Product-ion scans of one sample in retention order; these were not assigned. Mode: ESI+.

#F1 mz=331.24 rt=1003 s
146.84   6%
146.85   8%
146.86   7%
173.54   12%
177.05   12%
195.08   10%
205.08   85%
205.09   20%
218.12   8%
223.10   8%
227.98   6%
228.11   23%
229.12   6%
249.11   18%
267.14   92%
268.14   9%
272.10   6%
285.17   18%
289.38   6%
290.18   36%
324.78   6%
331.54   100%

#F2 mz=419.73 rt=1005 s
67.45   7%
70.10   6%
71.16   47%
78.42   7%
81.03   7%
81.92   7%
85.19   29%
91.07   9%
95.24   7%
98.11   7%
106.87   7%
109.35   7%
149.17   100%
173.54   20%
173.55   7%
185.07   11%
188.91   7%
196.19   7%
201.31   13%
202.32   9%
402.62   12%

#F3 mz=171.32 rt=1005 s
55.11   30%
56.27   4%
58.71   4%
58.96   4%
59.61   3%
63.04   5%
72.12   100%
73.00   5%
83.17   20%
84.13   6%
89.16   53%
94.74   4%
97.56   4%
97.58   4%
100.21   15%
105.11   4%
115.53   4%
130.22   4%
130.29   18%
171.32   99%

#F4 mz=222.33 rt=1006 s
58.12   41%
91.14   28%
97.07   23%
112.08   64%
113.08   54%
118.06   16%
119.17   40%
130.11   12%
135.18   21%
140.10   35%
141.10   60%
153.15   11%
154.13   12%
158.13   13%
159.13   25%
163.20   34%
173.54   16%
178.30   33%
181.17   16%
182.17   12%
199.18   14%
222.33   100%

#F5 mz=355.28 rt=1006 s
81.03   4%
82.63   4%
91.07   4%
146.85   4%
146.86   4%
173.54   6%
193.89   4%
201.09   13%
219.12   13%
224.13   5%
247.14   5%
273.15   6%
275.26   4%
291.18   28%
292.18   4%
309.21   100%
310.21   18%
314.22   5%
324.65   5%
327.23   5%
332.24   16%
355.63   58%

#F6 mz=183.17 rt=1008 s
57.00   2%
59.99   22%
73.01   2%
95.15   2%
101.06   3%
114.08   11%
119.09   48%
132.11   4%
140.13   3%
141.13   2%
142.10   1%
142.12   100%
143.13   2%
155.14   10%
160.13   1%
173.54   3%
183.17   3%
183.19   9%

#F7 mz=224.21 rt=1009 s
57.00   8%
93.16   24%
98.07   11%
114.08   100%
115.06   10%
121.18   9%
132.11   14%
133.09   10%
138.10   22%
142.10   50%
155.14   19%
156.13   26%
157.14   9%
160.10   8%
160.13   18%
165.22   16%
178.13   19%
179.17   13%
183.14   10%
183.17   18%
201.17   21%
224.35   37%

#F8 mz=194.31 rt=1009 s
52.29   2%
58.12   26%
59.13   2%
71.01   2%
100.31   2%
107.04   2%
107.16   11%
112.08   3%
112.10   2%
113.08   3%
130.11   2%
135.18   99%
138.90   2%
149.21   3%
153.15   3%
154.15   3%
173.54   3%
173.55   3%
176.25   10%
185.34   2%
189.90   2%
194.31   100%

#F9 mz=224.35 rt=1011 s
57.00   8%
58.12   7%
73.01   8%
79.13   9%
93.16   30%
114.08   100%
121.18   12%
132.11   30%
133.09   9%
138.10   9%
142.10   29%
155.14   85%
156.13   35%
157.14   6%
160.13   32%
165.22   18%
178.13   19%
179.17   47%
183.17   69%
201.17   45%
224.21   8%
224.35   46%

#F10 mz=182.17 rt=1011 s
56.00   5%
57.99   9%
59.00   3%
85.03   2%
97.07   2%
99.06   21%
100.07   5%
113.08   8%
117.09   53%
118.06   3%
118.09   4%
118.09   7%
118.10   19%
119.09   2%
126.10   12%
127.09   2%
140.13   100%
141.10   3%
141.13   5%
141.14   26%
141.25   10%
142.12   2%

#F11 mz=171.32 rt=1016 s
52.27   4%
52.73   3%
55.11   20%
67.55   3%
72.12   82%
83.17   22%
84.13   5%
85.31   4%
89.16   48%
100.21   12%
130.29   11%
142.29   4%
150.37   4%
151.79   4%
170.98   4%
171.32   100%

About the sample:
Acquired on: Orbitrap ID-X
Preparation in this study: Solid-phase extraction (PPL) of marine DOM and algal extracts; LC-MS/MS on Orbitrap ID-X, positive mode, data-dependent MS2.
Method: Orbitrap ID-X, positive mode, MS2
Run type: pooled QC
Data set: DOM Interlab-LCMS 2021 - lab13
Accession: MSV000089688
